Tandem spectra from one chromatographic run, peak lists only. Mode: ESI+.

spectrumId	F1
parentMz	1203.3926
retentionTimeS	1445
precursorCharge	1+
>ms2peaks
1188.145:27.8
1144.969:27.5
1143.495:24.6
1117.066:41.3
1113.044:89.4
649.434:31.3
545.305:30.1
503.882:70.9
446.203:46.6
428.937:100.0
355.216:98.4
341.121:51.9
281.323:24.8
248.946:44.1

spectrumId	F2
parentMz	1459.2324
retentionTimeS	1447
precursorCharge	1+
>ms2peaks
1442.034:5.9
1425.946:12.8
1423.892:14.9
1409.982:50.1
1351.866:38.6
1336.051:100.0
1335.182:23.7
1322.075:32.1
1321.152:6.1
1262.178:4.7
1248.003:21.9
1247.098:3.4
1233.891:9.1
1159.599:3.1

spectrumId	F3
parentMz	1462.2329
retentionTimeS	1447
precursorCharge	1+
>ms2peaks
1444.745:9.8
1429.033:15.1
1427.146:11.0
1412.970:50.8
1355.164:26.0
1354.081:7.1
1338.877:100.0
1337.248:11.2
1325.094:34.1
1324.085:8.7
1251.142:17.3
1250.179:7.7
1249.161:5.3
1237.043:10.8

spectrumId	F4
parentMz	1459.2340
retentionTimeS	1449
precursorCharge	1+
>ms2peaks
1443.972:19.0
1428.245:17.1
1426.191:11.2
1412.070:70.3
1410.984:7.1
1354.149:31.0
1353.472:16.0
1338.092:100.0
1337.218:26.3
1324.105:48.5
1323.135:14.0
1250.046:16.0
1249.075:9.0
1236.057:9.7

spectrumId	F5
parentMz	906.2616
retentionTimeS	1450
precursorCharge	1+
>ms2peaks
429.090:33.1
415.038:19.8
400.986:18.9
359.030:57.4
355.071:100.0
341.019:83.9
299.063:32.2
285.010:25.1
281.052:54.2
239.096:18.5
225.044:32.3
221.085:77.9
207.033:13.6
149.045:39.6

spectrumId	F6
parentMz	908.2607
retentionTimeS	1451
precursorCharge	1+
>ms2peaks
361.027:31.4
359.029:46.6
357.068:49.9
356.072:41.5
355.071:100.0
343.017:34.8
342.019:38.5
341.018:66.2
299.063:33.4
285.011:24.2
281.052:52.1
225.044:47.8
221.085:82.4
149.045:67.9

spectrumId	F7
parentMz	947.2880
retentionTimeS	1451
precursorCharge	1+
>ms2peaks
943.839:37.9
928.747:69.7
925.881:30.2
920.852:41.9
919.946:25.4
918.982:29.4
913.003:29.8
911.664:100.0
911.004:31.2
902.793:51.8
889.550:58.4
888.547:75.1
844.880:26.6
700.363:39.7

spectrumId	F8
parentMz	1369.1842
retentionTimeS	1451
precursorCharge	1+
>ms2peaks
1353.011:14.5
1337.867:2.0
1337.053:100.0
1335.667:2.5
1263.054:2.0
1249.148:11.9
1248.396:3.8
1175.133:2.5
1161.072:1.1

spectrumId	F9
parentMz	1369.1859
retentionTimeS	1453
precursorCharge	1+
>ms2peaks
1352.110:11.8
1351.488:3.4
1336.018:100.0
1334.676:2.6
1261.856:1.8
1248.142:13.1
1247.046:2.2
1173.983:1.7
1160.120:1.8

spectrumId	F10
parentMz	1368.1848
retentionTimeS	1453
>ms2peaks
1350.995:13.4
1335.858:2.1
1334.994:100.0
1261.105:1.8
1247.058:13.4
1246.444:1.3
1173.090:2.2
1158.975:2.0

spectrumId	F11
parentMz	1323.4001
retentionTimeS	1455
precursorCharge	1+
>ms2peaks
1261.186:100.0
1259.970:29.0
1245.476:6.2
1236.141:19.0
1234.912:7.8
1162.134:9.3
505.174:8.2
504.217:6.4
503.152:9.9
431.249:15.1
429.139:13.1
357.185:9.0
356.137:14.1
355.077:25.7

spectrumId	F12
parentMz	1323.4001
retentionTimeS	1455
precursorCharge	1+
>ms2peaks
1260.204:100.0
1259.003:28.1
1243.492:14.8
1235.209:14.1
1161.084:15.4
1146.944:11.3
1101.240:6.7
1022.397:7.9
504.138:25.2
503.110:33.1
430.159:22.8
429.271:11.5
356.130:18.9
355.188:37.1

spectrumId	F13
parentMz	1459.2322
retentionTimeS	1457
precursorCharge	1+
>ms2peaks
1443.034:10.4
1427.035:17.0
1425.062:39.8
1410.887:65.0
1353.047:30.6
1352.335:10.9
1337.092:100.0
1336.459:51.7
1322.982:49.0
1322.194:12.3
1262.930:8.8
1248.973:28.1
1248.203:11.3
1234.961:19.0

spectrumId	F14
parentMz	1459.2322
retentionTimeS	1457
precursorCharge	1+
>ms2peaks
1442.141:9.3
1426.329:6.5
1425.698:9.1
1424.069:29.1
1423.291:6.1
1409.868:46.2
1352.117:23.2
1351.119:9.5
1336.020:100.0
1335.116:22.9
1321.948:44.8
1320.875:7.1
1247.971:24.6
1233.910:11.9

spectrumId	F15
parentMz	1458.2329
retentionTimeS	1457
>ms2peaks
1441.102:9.9
1425.139:6.6
1424.267:3.4
1423.211:22.7
1422.283:3.4
1409.111:41.3
1351.131:33.8
1335.104:100.0
1321.062:35.3
1261.201:5.8
1247.015:26.0
1233.147:17.7
1173.136:2.9
1158.977:4.2

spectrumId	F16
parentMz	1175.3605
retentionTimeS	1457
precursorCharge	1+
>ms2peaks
954.394:6.0
809.082:6.9
654.770:6.4
652.776:6.4
573.868:6.0
403.678:6.0
251.900:6.7
239.075:10.3
238.082:19.7
237.080:100.0
223.064:8.9
136.126:8.1
111.032:5.8
107.987:6.8

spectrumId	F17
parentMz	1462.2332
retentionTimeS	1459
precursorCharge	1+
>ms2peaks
1429.305:13.3
1427.157:41.1
1426.354:10.0
1413.008:58.4
1355.163:32.0
1339.114:100.0
1338.212:29.5
1337.278:10.9
1325.136:49.9
1324.133:20.5
1251.144:24.3
1250.239:10.3
1237.024:19.2
1235.954:12.6

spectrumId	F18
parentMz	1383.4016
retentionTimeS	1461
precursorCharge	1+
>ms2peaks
1349.316:19.9
1335.377:100.0
1334.457:58.0
1333.396:10.2
965.323:11.4
578.210:9.7
576.985:14.1
503.138:11.6
431.223:12.1
430.269:19.1
429.094:47.6
356.094:11.5
355.060:33.1
341.002:14.6

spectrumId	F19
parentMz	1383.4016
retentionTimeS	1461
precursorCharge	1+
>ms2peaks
1348.096:26.7
1334.093:100.0
1333.383:35.1
1332.539:13.1
1318.187:8.2
577.924:6.5
504.170:13.8
503.106:28.2
430.060:13.8
429.018:43.9
356.023:16.7
355.033:30.5
341.089:8.4
281.064:8.3

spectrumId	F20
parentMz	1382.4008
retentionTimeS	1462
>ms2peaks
1347.467:28.8
1333.446:100.0
1332.628:84.2
1331.253:28.4
1294.065:7.8
577.156:9.4
503.161:35.4
445.158:15.7
429.062:87.6
371.185:11.3
355.107:58.9
341.096:18.9
325.069:7.9
281.153:10.8

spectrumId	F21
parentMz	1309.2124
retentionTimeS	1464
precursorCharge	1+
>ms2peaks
1293.110:18.8
1292.490:4.5
1277.735:1.5
1276.978:100.0
1275.370:1.1
1203.179:1.3
1189.095:19.5
1188.141:4.6
1186.952:1.6
1115.051:3.2
1100.993:3.2
1100.226:1.2
1027.071:1.2

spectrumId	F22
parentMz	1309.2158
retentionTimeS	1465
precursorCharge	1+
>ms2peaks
1292.125:21.0
1291.418:6.8
1276.915:2.4
1275.992:100.0
1202.142:1.3
1188.089:18.7
1187.485:9.1
1114.081:4.3
1112.948:1.3
1099.965:3.8
1026.024:1.1

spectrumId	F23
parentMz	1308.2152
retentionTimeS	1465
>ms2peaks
1290.989:38.1
1275.728:3.3
1275.085:100.0
1274.437:23.1
1201.196:2.8
1187.755:1.5
1186.956:38.0
1113.016:6.5
1098.974:5.9
1024.958:1.2

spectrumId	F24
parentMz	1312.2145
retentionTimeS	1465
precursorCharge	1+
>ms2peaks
1294.995:27.3
1293.474:1.3
1279.706:2.1
1278.933:100.0
1205.193:2.1
1191.068:22.6
1190.049:4.3
1189.231:2.3
1117.057:2.4
1116.133:1.4
1103.009:2.7

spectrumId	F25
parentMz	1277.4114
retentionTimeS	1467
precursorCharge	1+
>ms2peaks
1190.182:100.0
1189.468:26.8
1187.264:16.7
1171.294:8.5
1116.209:36.2
1115.309:11.7
1102.053:19.9
965.216:7.4
907.919:7.4
505.257:23.9
503.369:17.1
431.206:7.2
429.138:28.9
355.217:9.3

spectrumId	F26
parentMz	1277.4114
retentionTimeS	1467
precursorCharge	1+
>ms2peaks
1189.098:100.0
1186.331:11.9
1185.367:7.1
1115.375:5.0
1114.670:9.9
1101.119:11.7
1027.008:3.2
1025.385:2.8
503.166:3.9
430.032:3.3
429.131:15.4
356.119:3.0
355.038:6.3
280.915:3.0

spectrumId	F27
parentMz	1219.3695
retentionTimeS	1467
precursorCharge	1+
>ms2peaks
519.333:18.1
447.204:33.5
446.233:31.3
445.172:64.5
431.068:33.7
430.142:19.4
429.133:23.3
373.176:19.2
372.191:19.3
371.161:100.0
356.124:21.0
355.105:90.6
341.099:35.9
281.120:27.7

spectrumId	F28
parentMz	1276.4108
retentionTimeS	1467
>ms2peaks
1188.754:3.6
1187.883:100.0
1185.154:8.1
1183.656:2.9
1114.160:33.7
1113.138:9.6
1100.141:15.1
1099.118:4.0
1039.827:3.1
1026.142:5.0
979.129:2.7
503.142:4.0
429.203:8.4
355.122:7.8

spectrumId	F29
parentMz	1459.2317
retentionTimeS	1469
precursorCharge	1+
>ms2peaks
1443.140:15.8
1427.196:13.4
1425.078:38.9
1424.169:9.4
1410.926:50.9
1353.070:49.2
1352.290:14.5
1337.047:100.0
1336.378:50.3
1323.050:37.0
1322.169:9.8
1249.061:21.1
1248.209:9.6
1234.939:12.4

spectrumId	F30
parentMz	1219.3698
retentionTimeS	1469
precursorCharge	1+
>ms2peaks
519.178:44.2
504.089:28.9
446.167:49.7
445.133:85.0
430.184:36.8
429.149:49.3
372.210:37.2
371.274:72.5
356.123:25.0
355.127:100.0
342.097:25.5
341.076:32.2
282.134:23.3
280.975:34.6

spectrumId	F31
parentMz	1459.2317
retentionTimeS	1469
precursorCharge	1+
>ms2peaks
1442.149:21.1
1426.163:14.5
1424.239:32.1
1423.501:11.6
1410.081:44.0
1352.092:48.7
1351.133:10.6
1336.163:100.0
1335.433:37.5
1322.107:31.6
1321.287:7.5
1262.050:8.5
1248.158:24.6
1234.102:10.0

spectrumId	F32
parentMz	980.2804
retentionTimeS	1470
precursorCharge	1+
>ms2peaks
429.090:22.5
415.038:42.0
359.030:56.8
355.071:81.4
341.019:92.8
299.063:55.8
285.011:26.0
281.052:100.0
239.096:21.5
225.044:46.6
221.085:86.0
207.033:18.3
149.045:61.0
147.066:20.6

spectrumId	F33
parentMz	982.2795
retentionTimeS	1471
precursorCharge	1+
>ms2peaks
415.038:31.7
359.030:49.0
357.069:27.7
356.071:33.3
355.071:69.4
343.017:31.5
342.019:38.8
341.019:81.4
299.062:58.5
282.053:35.0
281.052:100.0
225.044:52.3
221.085:91.5
149.045:78.4

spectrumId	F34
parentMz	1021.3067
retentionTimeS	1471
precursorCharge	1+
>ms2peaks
1019.688:68.6
1003.879:100.0
996.579:46.6
985.443:79.1
976.376:38.7
960.804:30.8
936.691:74.3
935.895:48.4
705.483:73.6
669.469:39.4
645.543:44.2
573.469:29.4
544.606:33.9
430.205:29.1

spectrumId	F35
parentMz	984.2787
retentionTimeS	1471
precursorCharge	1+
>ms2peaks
361.027:46.1
359.031:43.4
357.069:63.2
355.071:59.0
343.017:73.9
342.019:50.4
341.019:63.6
299.063:54.8
283.050:60.7
282.053:52.3
281.052:94.2
225.044:61.2
221.085:100.0
149.045:98.4

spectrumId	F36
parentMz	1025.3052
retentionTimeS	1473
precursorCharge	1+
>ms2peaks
1008.280:52.6
981.518:20.9
938.039:32.2
937.091:29.4
862.998:36.9
849.888:26.8
803.309:39.2
795.027:30.6
769.612:100.0
768.542:22.2
752.569:41.8
727.539:27.7
671.478:32.2
654.798:24.3

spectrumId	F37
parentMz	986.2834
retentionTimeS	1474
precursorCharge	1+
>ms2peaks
968.160:32.9
508.054:29.4
507.092:56.0
506.090:76.8
505.089:69.9
504.124:32.1
433.049:58.9
432.077:82.5
431.090:100.0
430.107:48.2
357.047:42.2
283.032:63.6
282.011:38.0
281.036:46.4

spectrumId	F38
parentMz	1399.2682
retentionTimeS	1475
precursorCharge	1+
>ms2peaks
1383.250:13.4
1367.241:17.6
1365.164:35.4
1351.227:42.8
1293.267:33.4
1292.372:11.1
1277.214:100.0
1276.483:34.6
1275.467:10.4
1262.983:32.1
1189.183:25.9
1188.214:12.2
1174.888:15.8
1101.148:9.8

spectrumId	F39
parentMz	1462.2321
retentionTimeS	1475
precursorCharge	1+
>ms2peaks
1445.094:23.6
1428.980:20.3
1427.038:83.9
1413.187:36.0
1404.516:20.3
1403.622:11.4
1355.111:31.4
1339.265:100.0
1338.387:45.9
1337.052:11.8
1325.070:35.1
1265.284:28.7
1251.158:22.7
1250.199:10.5

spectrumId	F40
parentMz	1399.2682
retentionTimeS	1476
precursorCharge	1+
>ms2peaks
1382.016:11.6
1365.970:12.4
1363.887:27.1
1349.966:43.8
1292.101:39.3
1291.317:12.7
1276.103:100.0
1275.267:21.3
1261.980:32.9
1201.990:4.9
1188.054:24.5
1187.081:7.0
1174.084:12.9
1099.926:11.5

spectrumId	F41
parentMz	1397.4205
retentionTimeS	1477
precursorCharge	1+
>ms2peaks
1380.947:11.3
1363.295:11.0
1362.597:7.2
1349.083:33.1
1335.366:16.8
1334.613:11.0
1290.902:32.2
1275.057:100.0
1261.227:17.8
1187.167:19.8
1172.982:10.2
1099.060:6.1
355.962:5.7
354.944:7.4

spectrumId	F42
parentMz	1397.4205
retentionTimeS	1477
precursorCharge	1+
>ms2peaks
1334.410:75.8
1333.680:100.0
1332.591:29.8
1318.261:17.1
1308.333:17.4
800.391:8.9
577.029:10.5
519.104:10.6
502.945:16.8
430.174:39.5
429.080:82.6
356.105:13.8
355.093:66.7
341.042:24.0

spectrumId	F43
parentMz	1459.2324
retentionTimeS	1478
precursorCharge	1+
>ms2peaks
1443.085:11.8
1427.101:10.7
1426.361:6.1
1424.939:58.8
1410.888:27.0
1402.337:5.9
1353.118:19.8
1352.473:13.0
1337.060:100.0
1336.115:20.0
1323.092:15.4
1263.179:12.5
1249.138:13.8
1235.003:4.7

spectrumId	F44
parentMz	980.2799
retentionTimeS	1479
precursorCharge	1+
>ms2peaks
429.090:24.3
415.038:40.3
359.030:56.0
355.071:77.9
341.019:93.1
299.063:60.0
285.011:25.7
281.052:100.0
239.096:20.0
225.044:43.0
221.085:87.4
207.033:19.1
149.045:68.0
147.066:20.9

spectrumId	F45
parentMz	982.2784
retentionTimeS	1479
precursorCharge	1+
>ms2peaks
359.030:47.4
357.068:29.8
356.070:34.4
355.071:68.5
343.016:32.1
342.020:33.6
341.019:77.6
299.063:60.7
282.052:32.0
281.052:100.0
239.096:29.4
225.043:50.0
221.085:97.7
149.045:85.9

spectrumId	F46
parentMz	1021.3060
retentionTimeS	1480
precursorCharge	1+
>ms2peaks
1003.536:100.0
999.583:48.0
996.252:79.7
986.800:64.5
985.917:56.4
976.467:24.4
963.899:98.6
953.243:21.3
895.659:21.3
871.245:36.3
705.567:37.4
686.271:22.6
563.770:26.7
505.103:31.3

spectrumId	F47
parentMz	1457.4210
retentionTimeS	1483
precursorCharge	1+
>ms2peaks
1425.276:20.3
1423.234:82.9
1409.227:100.0
1408.208:57.4
1407.262:20.0
1350.989:23.6
1335.188:82.9
1321.107:20.1
505.162:16.1
503.206:37.4
430.130:32.8
429.135:54.7
356.177:20.5
355.068:32.5

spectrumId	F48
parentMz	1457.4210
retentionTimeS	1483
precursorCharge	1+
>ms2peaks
1422.480:21.7
1421.841:11.0
1408.249:100.0
1407.093:41.5
1406.152:15.1
577.225:6.5
504.199:13.9
503.164:37.1
430.135:20.4
429.116:39.6
371.112:7.5
356.063:12.6
355.092:27.3
340.945:9.8

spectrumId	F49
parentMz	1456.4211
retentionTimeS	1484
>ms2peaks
1421.317:41.2
1407.472:100.0
1406.828:55.4
1406.073:32.5
1393.941:6.6
1368.077:19.5
519.137:8.2
503.145:61.7
445.243:11.6
429.149:70.4
371.100:8.3
369.307:10.4
355.084:57.0
341.068:27.3

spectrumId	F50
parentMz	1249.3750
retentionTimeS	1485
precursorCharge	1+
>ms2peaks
514.152:7.3
480.929:5.9
458.561:6.0
239.076:7.6
238.081:15.7
237.080:100.0
223.065:17.6
221.084:6.7
207.067:5.9
207.036:6.8
149.046:10.7
144.846:6.2
126.989:6.0
104.974:5.9

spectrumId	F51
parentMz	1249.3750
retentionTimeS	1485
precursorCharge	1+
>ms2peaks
1233.200:10.9
1217.215:28.0
1216.309:6.2
1202.063:1.3
1201.234:100.0
1200.009:5.4
1199.323:1.3
1187.394:1.3
1143.291:2.2
1129.057:9.8
1055.171:2.8
1041.101:1.8
979.349:3.8
905.390:2.1

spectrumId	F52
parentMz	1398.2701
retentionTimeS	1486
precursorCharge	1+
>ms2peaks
1367.130:6.4
1365.146:18.6
1351.348:7.8
1350.626:13.0
1293.057:44.5
1291.922:5.4
1277.147:100.0
1276.447:21.7
1275.409:10.6
1263.168:11.9
1262.168:5.9
1189.106:19.2
1188.000:4.9
1175.040:4.4

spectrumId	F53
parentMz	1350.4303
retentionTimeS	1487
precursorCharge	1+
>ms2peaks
1335.039:32.8
1333.770:20.3
1260.256:100.0
1259.395:62.2
799.227:20.9
504.122:22.0
503.216:92.1
445.695:15.1
430.166:39.6
429.166:84.6
356.074:43.7
355.071:73.9
341.044:40.6
325.026:15.7

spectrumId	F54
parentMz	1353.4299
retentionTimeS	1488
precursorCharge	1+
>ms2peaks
1337.099:13.2
1265.807:11.1
1264.764:20.9
1262.232:100.0
1260.900:13.1
577.098:10.1
505.109:11.1
504.059:18.2
431.153:20.5
430.296:16.3
429.085:32.6
356.144:11.1
355.084:24.7
341.105:14.2

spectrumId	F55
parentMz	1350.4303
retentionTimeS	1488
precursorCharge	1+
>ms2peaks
1332.016:9.1
1314.385:8.9
1292.431:8.1
1261.893:21.4
1259.380:58.7
1258.665:46.3
799.202:8.0
577.133:13.6
503.035:48.3
429.026:74.3
414.929:8.1
355.040:100.0
341.180:21.0
281.003:32.5

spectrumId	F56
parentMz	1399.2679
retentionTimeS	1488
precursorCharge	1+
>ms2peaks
1382.173:6.8
1366.287:7.9
1364.148:19.9
1350.211:29.1
1311.122:6.9
1292.283:41.8
1291.302:14.0
1276.199:100.0
1275.276:19.4
1262.211:12.3
1261.525:4.9
1188.247:17.9
1174.135:6.2
1100.194:5.5

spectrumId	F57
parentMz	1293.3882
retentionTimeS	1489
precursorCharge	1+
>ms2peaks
1277.859:27.2
519.308:23.5
446.072:27.8
445.075:60.4
431.089:27.7
430.099:25.0
429.132:53.9
373.113:24.9
372.134:27.2
371.120:70.0
357.027:28.7
355.029:100.0
342.035:36.7
341.048:33.9

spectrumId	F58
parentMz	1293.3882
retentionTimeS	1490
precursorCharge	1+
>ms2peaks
1277.007:28.9
519.231:24.8
503.079:21.1
446.169:51.8
445.120:100.0
430.133:29.4
429.204:73.0
372.149:60.0
371.130:88.2
356.139:28.7
355.209:74.2
341.123:42.5
325.146:25.0
281.091:22.3

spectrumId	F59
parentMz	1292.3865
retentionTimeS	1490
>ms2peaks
1276.070:20.5
1188.134:15.4
519.125:26.1
503.135:43.0
445.084:80.4
429.080:100.0
415.098:10.5
371.058:92.3
359.024:8.8
355.012:95.6
341.002:61.0
325.022:27.0
280.998:20.1
267.003:12.7

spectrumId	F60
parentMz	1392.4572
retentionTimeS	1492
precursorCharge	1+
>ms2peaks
1384.061:100.0
1381.505:40.3
1374.947:22.3
1362.163:25.3
1357.592:40.0
1356.406:33.1
1354.423:40.5
1334.701:59.6
1333.163:24.4
1332.282:52.3
1328.396:59.9
1320.661:30.4
1218.166:30.2
1072.794:27.3

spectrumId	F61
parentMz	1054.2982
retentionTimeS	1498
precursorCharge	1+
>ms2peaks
415.037:23.9
400.986:18.2
359.030:40.9
355.071:97.3
341.019:69.0
299.062:53.3
285.011:37.8
281.052:100.0
239.096:18.0
225.043:46.2
221.085:93.5
207.033:22.0
149.045:56.2
147.066:19.5

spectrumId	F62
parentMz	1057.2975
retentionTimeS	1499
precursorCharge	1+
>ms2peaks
1040.100:51.2
506.126:25.3
505.073:37.0
504.074:34.8
503.099:28.6
431.093:39.9
430.112:42.4
429.089:44.8
358.034:29.0
357.038:75.6
356.053:84.6
355.047:100.0
282.050:30.2
281.036:52.5

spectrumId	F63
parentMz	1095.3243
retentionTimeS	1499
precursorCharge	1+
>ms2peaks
1089.568:22.4
1088.472:26.3
1079.663:100.0
1077.623:50.4
1076.898:7.5
1075.972:27.4
1054.653:14.5
1036.042:25.1
1011.303:28.5
808.055:91.4
783.497:66.1
727.594:27.8
725.492:57.7
459.437:15.4

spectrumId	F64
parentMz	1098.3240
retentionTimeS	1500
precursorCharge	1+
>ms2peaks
1091.572:18.3
1071.482:31.0
1068.049:16.9
1063.067:22.9
1059.715:58.6
1039.829:100.0
1038.598:27.7
1035.289:28.6
1016.654:18.1
1002.727:18.4
948.662:25.4
727.491:47.0
709.778:18.1
446.263:36.5

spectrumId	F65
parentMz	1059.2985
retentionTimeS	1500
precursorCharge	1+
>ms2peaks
1042.256:36.4
506.058:37.1
505.050:37.9
504.097:24.6
432.067:34.9
431.059:41.6
430.063:28.0
358.069:55.1
357.057:100.0
356.032:61.5
355.023:62.8
282.995:37.7
282.022:25.3
281.052:29.9

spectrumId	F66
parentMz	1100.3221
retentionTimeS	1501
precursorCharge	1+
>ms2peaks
1092.085:31.7
1079.626:15.3
1065.010:100.0
1061.773:15.9
1056.794:13.2
1042.146:51.6
1040.960:58.9
1028.697:12.3
991.624:33.3
938.189:37.3
917.862:21.2
744.103:13.2
712.346:12.6
696.529:34.6

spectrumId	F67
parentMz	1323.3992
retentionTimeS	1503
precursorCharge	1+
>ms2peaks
1205.544:3.1
780.000:2.7
761.256:2.7
311.099:6.5
281.052:4.7
275.775:2.8
239.076:9.8
238.081:20.7
237.080:100.0
223.065:10.9
221.086:4.6
207.070:7.8
207.030:2.7
163.062:3.0

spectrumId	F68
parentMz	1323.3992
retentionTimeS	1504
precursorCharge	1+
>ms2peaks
1147.317:2.4
960.042:2.7
484.675:2.4
311.099:6.1
281.051:4.3
238.081:17.5
237.080:100.0
225.043:3.6
224.065:2.7
223.064:12.4
221.083:3.5
207.069:5.3
163.061:4.1
149.045:2.5

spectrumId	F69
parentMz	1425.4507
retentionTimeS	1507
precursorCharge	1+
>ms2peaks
1390.929:16.5
1335.294:92.1
1334.579:37.6
1333.657:14.8
1319.079:14.0
505.240:27.9
503.196:49.4
431.156:29.6
430.143:67.7
429.076:80.8
370.974:19.2
356.092:24.8
355.141:100.0
341.040:22.0

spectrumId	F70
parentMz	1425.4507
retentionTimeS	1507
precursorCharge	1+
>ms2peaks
1407.349:24.9
1337.122:29.2
1334.465:73.0
1333.858:30.6
1333.196:39.6
1332.372:24.1
504.240:38.5
503.157:48.1
430.154:32.7
429.139:100.0
356.150:30.5
355.143:78.2
341.126:24.0
325.018:17.9

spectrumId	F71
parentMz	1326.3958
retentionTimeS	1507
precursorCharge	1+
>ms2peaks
1086.541:7.1
716.674:6.2
611.143:5.7
541.060:6.4
497.104:6.5
318.846:6.5
239.076:26.7
238.081:30.9
237.080:100.0
223.065:12.0
207.069:8.7
187.211:5.7
176.934:6.2
101.935:6.0

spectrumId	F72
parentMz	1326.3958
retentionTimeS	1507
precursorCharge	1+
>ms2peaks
1277.264:100.0
1276.096:13.9
1055.328:4.3
1054.375:1.8
1053.361:1.4
981.296:1.3

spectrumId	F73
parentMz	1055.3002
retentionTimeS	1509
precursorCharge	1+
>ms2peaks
1039.296:32.0
1038.559:15.0
505.073:36.1
504.115:37.1
503.100:35.2
431.122:25.8
430.139:29.0
429.001:26.0
357.024:53.5
356.023:52.3
355.052:100.0
340.971:17.2
282.047:23.0
281.054:44.6

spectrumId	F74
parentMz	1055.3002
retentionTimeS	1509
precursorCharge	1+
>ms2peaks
1038.339:26.7
1037.611:15.9
578.120:8.7
504.180:28.8
503.095:43.5
430.128:30.9
429.033:39.1
356.077:52.9
355.078:100.0
341.039:22.0
299.061:10.0
282.034:17.5
281.035:34.7
221.211:9.1

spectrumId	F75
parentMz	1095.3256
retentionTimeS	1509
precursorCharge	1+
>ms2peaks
1092.659:46.4
1079.802:44.7
1079.076:30.5
1077.130:100.0
1075.962:30.7
1074.937:25.5
1061.819:62.8
1060.724:27.1
1050.147:52.3
1048.048:38.4
1046.970:22.9
1037.484:30.6
745.435:38.4
565.445:28.7

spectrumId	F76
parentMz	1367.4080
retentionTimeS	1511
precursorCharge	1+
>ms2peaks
503.000:42.2
446.937:26.2
446.041:49.2
445.114:100.0
429.974:33.4
428.877:52.6
372.155:50.0
371.078:66.3
356.100:46.2
355.057:93.5
343.071:23.8
341.009:50.1
325.033:32.4
280.984:28.5

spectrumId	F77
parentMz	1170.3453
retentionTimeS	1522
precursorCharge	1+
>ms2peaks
1164.054:43.2
1159.731:38.9
1157.608:52.7
1156.983:41.2
1153.996:100.0
1143.790:50.6
1130.732:31.0
1125.460:54.3
1044.610:46.5
1038.323:30.7
841.687:90.1
750.638:52.5
591.543:32.8
503.049:90.6

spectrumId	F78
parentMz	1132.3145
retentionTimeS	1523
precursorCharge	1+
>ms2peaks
1115.484:34.3
1114.824:18.0
505.128:27.1
432.041:27.7
431.081:100.0
430.137:67.3
429.076:63.3
358.120:22.9
357.051:63.7
356.076:48.1
355.065:67.7
343.022:18.6
341.039:25.4
281.046:25.0

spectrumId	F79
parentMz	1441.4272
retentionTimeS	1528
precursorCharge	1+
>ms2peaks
1354.045:41.6
519.166:35.7
504.272:23.2
503.262:25.4
446.139:30.2
445.191:88.4
431.144:32.6
430.115:30.3
429.167:45.9
372.156:21.4
371.053:64.3
356.114:28.7
355.089:100.0
340.986:46.7

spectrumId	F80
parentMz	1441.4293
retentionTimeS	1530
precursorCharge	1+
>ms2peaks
1353.068:28.4
519.189:25.7
504.139:25.6
503.143:28.9
446.147:27.1
445.205:100.0
430.099:27.9
429.136:89.3
371.074:56.0
356.131:31.9
355.087:81.2
342.038:22.2
341.029:44.0
325.017:17.7

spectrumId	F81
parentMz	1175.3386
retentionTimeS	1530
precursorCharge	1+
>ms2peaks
1161.747:73.4
1160.667:100.0
1157.934:88.4
1157.219:84.7
1150.184:51.1
1145.704:57.4
1140.884:55.3
1137.879:41.9
1130.169:43.3
1116.992:53.1
1101.732:79.8
1085.014:81.2
525.482:49.4
489.275:49.5

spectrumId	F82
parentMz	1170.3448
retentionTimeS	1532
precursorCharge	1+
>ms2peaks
1157.519:24.8
1152.874:90.4
1148.534:89.6
1143.510:30.6
1137.628:97.1
1129.908:12.4
1113.865:23.5
1084.551:17.1
1072.836:32.5
1021.498:15.8
917.363:27.3
766.479:100.0

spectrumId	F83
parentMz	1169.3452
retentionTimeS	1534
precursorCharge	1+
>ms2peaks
1159.564:17.6
1152.812:29.0
1152.063:87.5
1139.622:27.1
1137.665:28.5
1134.021:100.0
1132.103:20.6
1131.428:28.5
1117.577:29.5
1115.540:19.0
1114.735:80.7
1114.110:19.1
1063.792:29.1
1037.808:55.9

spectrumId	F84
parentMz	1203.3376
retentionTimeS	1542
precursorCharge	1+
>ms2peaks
360.029:21.9
359.030:43.9
356.072:24.8
355.071:58.2
342.020:31.0
341.019:76.1
299.063:53.8
285.011:33.1
281.052:100.0
239.096:23.6
225.044:56.6
221.085:96.9
207.033:20.8
149.045:71.7

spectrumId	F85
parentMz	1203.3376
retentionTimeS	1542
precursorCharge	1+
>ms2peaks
359.029:47.9
355.071:67.2
342.020:29.2
341.019:78.3
299.062:54.3
285.011:38.9
282.053:28.1
281.052:90.0
239.096:26.0
225.043:68.4
221.085:100.0
207.034:30.0
149.045:78.6
147.066:26.2

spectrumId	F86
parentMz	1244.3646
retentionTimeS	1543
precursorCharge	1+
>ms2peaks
1228.209:31.1
1226.916:100.0
1224.368:16.8
1221.488:30.0
1219.060:20.6
1216.234:29.5
1212.833:64.9
1210.215:10.7
1204.457:49.1
1201.240:9.3
1200.555:19.0
1189.594:32.2
1129.150:17.8

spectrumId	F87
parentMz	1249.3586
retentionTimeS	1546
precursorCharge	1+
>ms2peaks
1247.734:43.2
1245.571:28.5
1220.621:29.2
1215.708:62.7
1212.894:42.3
1210.914:43.1
1203.587:28.1
1192.900:34.0
1187.714:34.7
1161.166:100.0
1027.182:34.2
863.968:43.5
474.129:32.1
282.231:30.7

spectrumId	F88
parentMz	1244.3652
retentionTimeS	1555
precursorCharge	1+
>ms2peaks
1236.485:18.0
1234.496:11.9
1227.932:100.0
1226.997:40.5
1222.556:20.3
1221.758:10.1
1214.525:19.1
1205.787:32.4
1204.680:13.3
1202.751:10.6
1192.332:12.5
1102.355:16.3
1057.428:16.1
1036.080:13.8

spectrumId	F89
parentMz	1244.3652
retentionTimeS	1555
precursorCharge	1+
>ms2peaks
1238.696:5.4
1231.955:7.5
1229.605:7.5
1227.295:32.8
1226.094:100.0
1212.840:6.7
1209.002:7.2
1208.263:22.7
1200.318:10.8
1188.627:8.4
1187.211:7.1
1186.312:5.4
1185.398:8.6
797.864:9.8

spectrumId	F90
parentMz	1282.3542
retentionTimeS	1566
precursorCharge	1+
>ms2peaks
1282.364:100.0
1264.998:6.2
506.148:5.0
505.104:5.6
432.098:6.6
431.075:9.5
430.090:8.9
429.115:4.5
358.173:5.8
357.070:12.1
356.027:6.6
355.136:7.2
343.043:4.2
281.074:3.6

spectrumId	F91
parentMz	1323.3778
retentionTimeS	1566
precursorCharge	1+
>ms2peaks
1316.973:44.1
1304.810:70.5
1302.059:63.1
1289.102:100.0
1280.306:70.8
1277.631:47.0
1276.844:59.1
1234.014:89.3
1158.990:89.6
1123.373:47.5
1021.726:44.7
577.225:87.1
431.300:43.7
268.223:47.8

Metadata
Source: Homo sapiens
MS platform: LTQ Velos ETD
Material: cerebrospinal fluid
Method: lipidomics LC-MS/MS positive mode
Clinical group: reference population (no known metabolic disease)
Study: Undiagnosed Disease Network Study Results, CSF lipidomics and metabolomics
